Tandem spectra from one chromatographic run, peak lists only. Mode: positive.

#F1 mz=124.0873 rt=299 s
<pre>
90.9483   8
91.0329   9
110.0374   15
124.0879   100
</pre>

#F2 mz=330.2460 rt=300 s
<pre>
75.0301   5
79.0235   7
87.0259   5
97.1042   5
139.1504   6
215.0020   5
216.9748   5
219.0012   5
224.2360   7
226.2512   18
227.2489   5
243.7757   6
246.2185   6
284.2361   15
285.2365   10
302.8806   5
312.3324   8
313.2130   6
313.3324   5
314.0862   7
314.2206   5
330.2466   100
</pre>

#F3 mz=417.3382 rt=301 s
<pre>
83.0841   10
134.0504   10
142.0928   9
149.1324   8
165.1302   10
195.1391   14
196.0807   8
198.9648   8
203.1795   12
215.1788   16
219.1862   10
223.1703   14
229.1907   9
237.1970   9
253.1386   11
285.1148   10
361.2232   8
397.3114   12
398.3045   9
399.3267   100
415.2460   9
417.3390   14
</pre>

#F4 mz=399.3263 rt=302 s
<pre>
91.0574   13
135.1133   17
136.0083   11
139.1120   16
161.1318   14
163.0267   12
164.9829   12
187.1438   18
199.0766   26
209.0730   19
238.0391   16
243.2194   13
317.2561   15
323.2548   18
341.2600   15
357.2177   12
359.2997   23
360.2943   19
361.1707   18
372.1732   13
383.2129   12
399.3234   100
</pre>

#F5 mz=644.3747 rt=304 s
<pre>
122.0594   7
140.0701   12
152.0710   11
155.0103   5
188.0911   29
220.0422   7
294.0709   5
297.1750   5
341.3036   76
342.3080   27
343.3136   8
365.2430   6
478.8773   6
542.3198   8
560.3367   33
561.3483   13
562.3397   7
590.3525   6
591.3510   14
608.3505   8
626.3705   28
644.3735   100
</pre>

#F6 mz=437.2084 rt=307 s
<pre>
155.0129   12
195.0132   20
204.0225   13
223.7590   9
235.0636   17
253.0747   11
271.0862   23
279.1060   14
297.0654   44
297.1071   11
298.1389   13
307.0024   9
307.1380   74
308.1412   9
315.0812   29
316.1396   10
371.0053   11
372.0157   9
381.1195   14
399.7159   9
409.1860   16
437.2091   100
</pre>

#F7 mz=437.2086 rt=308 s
<pre>
104.1100   12
155.0108   8
195.0118   17
251.0756   10
265.0687   9
270.3129   12
271.0880   15
279.1078   25
297.0622   22
298.0690   12
301.1376   8
307.1313   46
315.0711   11
353.1241   17
363.1219   12
381.1252   8
399.3329   9
399.7109   14
409.1949   10
412.0672   11
417.2418   14
437.2070   100
</pre>

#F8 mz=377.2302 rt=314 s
<pre>
119.0830   7
151.0782   6
159.0011   6
173.0934   4
183.0199   5
198.0005   5
243.1325   4
253.2484   6
256.1136   4
301.1393   40
302.0929   5
302.1391   5
307.1596   6
308.9712   4
330.1351   5
334.9909   5
339.1156   5
339.7357   4
344.1053   5
364.9398   6
375.2189   4
377.2300   100
</pre>

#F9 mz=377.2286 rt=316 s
<pre>
79.0228   7
83.0492   5
84.9580   7
152.0780   6
158.0570   7
163.0238   8
175.1472   8
188.1591   7
195.9682   5
213.0618   9
216.8671   6
259.0634   10
267.9540   5
292.6836   7
301.1424   52
323.7219   5
324.8172   7
334.1197   8
337.1223   6
353.1216   6
375.2498   15
377.2279   100
</pre>

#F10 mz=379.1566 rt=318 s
<pre>
101.0007   6
101.0774   7
102.8523   6
184.9840   6
187.1449   5
223.9735   8
254.0776   5
255.9617   5
273.0602   6
278.9873   7
301.1405   100
302.1481   21
312.2788   6
319.0831   8
338.1439   6
339.2252   5
341.2049   5
360.1985   9
365.1781   6
376.2112   6
377.2317   44
377.3045   5
</pre>

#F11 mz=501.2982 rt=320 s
<pre>
136.9277   7
145.9998   3
154.9400   8
164.0130   4
194.9997   13
228.9783   7
250.1254   4
252.9123   5
312.3398   4
341.3096   27
363.2950   4
443.2512   14
451.2221   5
461.2653   100
462.2663   9
463.9825   4
470.7749   9
472.2795   9
477.2293   13
479.7713   8
495.2385   6
501.2948   27
</pre>

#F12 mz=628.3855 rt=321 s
<pre>
83.0851   5
136.0743   22
136.9297   5
154.0885   8
172.0979   27
234.0533   11
270.3143   5
309.0961   5
325.2384   22
341.3047   100
342.3077   24
343.3124   5
556.3359   15
557.3495   9
560.6459   5
574.3513   67
575.3558   27
591.3804   5
592.3676   28
593.3594   6
610.3731   11
628.3822   48
</pre>

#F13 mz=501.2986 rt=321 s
<pre>
145.9983   6
195.0069   11
210.9710   5
264.9998   5
326.8236   5
327.2843   5
341.3038   33
342.3064   10
364.9672   5
381.3096   7
411.8618   5
443.2534   28
461.2638   100
462.2649   24
462.3992   5
470.6991   5
470.7768   6
477.2288   8
495.2268   5
499.3039   6
499.3730   5
501.2976   32
</pre>

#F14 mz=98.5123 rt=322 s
<pre>
78.0015   25
79.0184   26
87.0061   100
88.0238   21
89.9532   15
96.0091   66
96.0589   7
</pre>

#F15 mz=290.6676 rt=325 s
<pre>
112.9916   49
119.0845   42
121.1011   49
130.9820   43
136.9784   49
137.1308   42
150.1079   66
162.9494   42
168.0697   60
169.0783   51
174.9816   42
191.1760   53
210.0871   45
213.9595   100
237.9951   36
249.0818   51
252.9563   40
256.0056   38
271.9926   57
273.0187   58
281.8587   68
288.6937   66
</pre>

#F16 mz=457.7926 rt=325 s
<pre>
104.1084   3
162.9492   3
184.0727   6
210.9711   3
216.9818   4
228.9800   6
240.1048   5
244.0318   2
261.2198   3
267.2723   2
299.6737   6
314.0662   3
315.1805   2
317.1861   3
335.1863   5
341.2259   5
353.2711   4
359.2483   6
412.2458   2
441.3237   6
447.2831   3
457.7960   100
</pre>

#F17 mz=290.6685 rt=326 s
<pre>
85.1006   78
86.0916   78
104.1064   67
135.1136   53
139.0333   64
141.0021   58
162.9501   89
163.1396   78
177.9362   69
184.0714   69
196.1290   53
210.9666   94
221.0045   78
223.9645   78
226.9227   69
240.0947   61
249.1078   72
258.0399   100
261.0495   58
263.1275   86
268.2383   64
273.2007   97
</pre>

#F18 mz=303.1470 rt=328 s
<pre>
88.0372   47
104.1063   45
111.1181   21
136.9336   45
154.9438   30
167.0500   23
190.9611   25
210.9658   71
228.9767   43
231.9943   17
235.2672   18
242.0678   17
247.2413   20
279.1544   20
283.1387   24
285.2382   17
291.1696   30
291.8770   17
292.1415   51
299.6721   41
301.1463   100
303.1462   19
</pre>

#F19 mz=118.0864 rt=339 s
<pre>
112.9372   7
118.0859   100
</pre>

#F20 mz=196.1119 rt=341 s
<pre>
79.0585   12
81.0699   8
85.9454   10
109.0963   7
113.0917   4
121.0919   10
131.0030   19
136.1207   6
139.0670   16
144.9722   10
149.0127   33
150.0139   9
152.0580   13
154.9676   11
162.9982   12
167.0187   27
172.9582   9
172.9700   11
196.1128   100
</pre>

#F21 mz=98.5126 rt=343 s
<pre>
87.0036   100
87.0606   8
88.0044   16
96.0091   81
</pre>

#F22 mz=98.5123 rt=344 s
<pre>
79.0182   22
80.9406   15
81.0322   16
87.0049   98
88.0214   20
90.9455   19
95.9906   9
96.0108   100
</pre>

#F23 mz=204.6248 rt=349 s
<pre>
93.0710   15
95.0871   7
98.9747   5
107.0830   4
112.1198   6
112.9868   8
123.1186   4
131.0028   35
135.1156   9
149.0117   81
150.0085   7
162.9718   13
164.9929   6
167.0247   21
180.9831   16
181.9864   10
182.9792   9
184.1138   20
187.8076   6
193.1177   100
195.2150   8
202.1225   47
</pre>

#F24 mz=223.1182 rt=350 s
<pre>
79.0205   22
83.0824   10
85.1005   13
100.9903   13
112.9903   11
120.0518   10
121.0994   13
123.0226   12
124.0504   13
134.9577   12
149.0134   50
159.9721   12
163.0371   16
167.0239   90
179.9635   13
180.9840   10
181.9839   10
193.1113   40
195.1621   12
209.0159   26
214.1153   32
223.1188   100
</pre>

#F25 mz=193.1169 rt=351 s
<pre>
79.0509   9
81.0750   9
95.0823   8
114.0894   10
115.9980   11
131.0019   31
135.0410   30
137.1348   7
139.1121   7
149.0144   30
150.0152   9
164.9827   6
167.0211   16
185.0328   10
193.1157   100
</pre>

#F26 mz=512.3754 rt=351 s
<pre>
112.0289   3
121.0313   6
125.0018   4
131.0007   6
155.0045   5
173.0197   5
223.0489   6
230.1366   10
311.1860   18
312.1895   5
329.1978   7
338.3071   7
339.2889   6
348.1458   3
348.2409   100
348.7443   43
349.2264   5
367.2223   5
435.2351   4
510.3138   7
510.3963   6
512.3738   21
</pre>

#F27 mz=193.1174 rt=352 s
<pre>
107.0867   26
116.9622   14
131.0025   77
131.8610   12
132.0061   20
135.0482   70
135.1172   53
149.0138   57
164.9899   42
165.1107   54
175.0618   22
178.0992   19
193.1211   100
</pre>

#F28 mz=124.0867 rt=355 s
<pre>
113.9654   8
124.0879   100
</pre>

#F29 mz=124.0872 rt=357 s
<pre>
84.0447   5
124.0880   100
</pre>

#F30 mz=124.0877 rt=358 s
<pre>
79.0212   11
80.0602   9
97.0284   7
105.9821   10
112.0121   10
113.9669   15
124.0864   100
</pre>

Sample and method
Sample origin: Mus musculus
MS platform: maXis
Preparation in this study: Tissue and fecal extracts in solvent, with extraction solvent blanks, pooled QC and dilution series; LC-MS on a maXis QTOF.
Study: CalTech murine model autism study
